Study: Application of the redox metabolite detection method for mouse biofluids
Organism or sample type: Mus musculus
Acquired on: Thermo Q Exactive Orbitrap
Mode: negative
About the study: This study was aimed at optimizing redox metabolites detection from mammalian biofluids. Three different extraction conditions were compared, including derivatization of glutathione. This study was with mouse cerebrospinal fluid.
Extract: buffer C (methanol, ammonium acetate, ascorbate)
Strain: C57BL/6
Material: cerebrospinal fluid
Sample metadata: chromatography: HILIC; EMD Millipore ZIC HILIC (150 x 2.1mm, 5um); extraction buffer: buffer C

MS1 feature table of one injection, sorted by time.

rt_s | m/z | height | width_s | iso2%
626 | 192.973 | 9.8e4 | 20 | -
626 | 122.033 | 3.1e4 | 31 | -
626 | 96.009 | 2.4e4 | 13 | -
626 | 412.995 | 2.1e4 | 13 | -
627 | 350.995 | 2.5e4 | 17 | -
628 | 96.977 | 1.1e5 | 13 | -
628 | 275.125 | 6.2e4 | 13 | -
628 | 391.013 | 3.4e4 | 11 | -
628 | 137.024 | 3.3e4 | 26 | -
628 | 328.951 | 3.2e4 | 15 | -
628 | 269.013 | 2.2e4 | 10 | -
628 | 125.061 | 2.2e4 | 20 | -
628 | 262.153 | 1.8e4 | 4 | -
631 | 93.019 | 4.8e4 | 22 | -
631 | 198.954 | 4.4e4 | 18 | -
631 | 134.047 | 4.1e4 | 26 | -
631 | 123.902 | 3.8e4 | 26 | -
631 | 175.033 | 3.8e4 | 13 | -
631 | 116.960 | 3.0e4 | 28 | -
631 | 200.020 | 2.6e4 | 18 | -
631 | 170.994 | 2.5e4 | 15 | -
631 | 151.077 | 2.0e4 | 18 | -
631 | 140.035 | 1.8e4 | 15 | -
631 | 286.970 | 1.8e4 | 18 | -
631 | 162.041 | 1.8e4 | 11 | -
631 | 270.992 | 1.7e4 | 10 | -
631 | 249.026 | 1.7e4 | 16 | -
631 | 103.999 | 1.7e4 | 11 | -
632 | 394.966 | 6.5e4 | 4 | -
632 | 349.041 | 3.4e4 | 7 | -
633 | 172.958 | 9.9e4 | 18 | -
633 | 380.047 | 8.6e4 | 11 | -
633 | 252.994 | 6.7e4 | 13 | -
633 | 198.986 | 6.6e4 | 18 | -
633 | 351.057 | 5.8e4 | 3 | -
633 | 135.045 | 5.6e4 | 100 | -
633 | 294.083 | 4.6e4 | 22 | -
633 | 193.035 | 4.4e4 | 22 | -
633 | 228.932 | 3.8e4 | 10 | -
633 | 194.082 | 3.6e4 | 82 | -
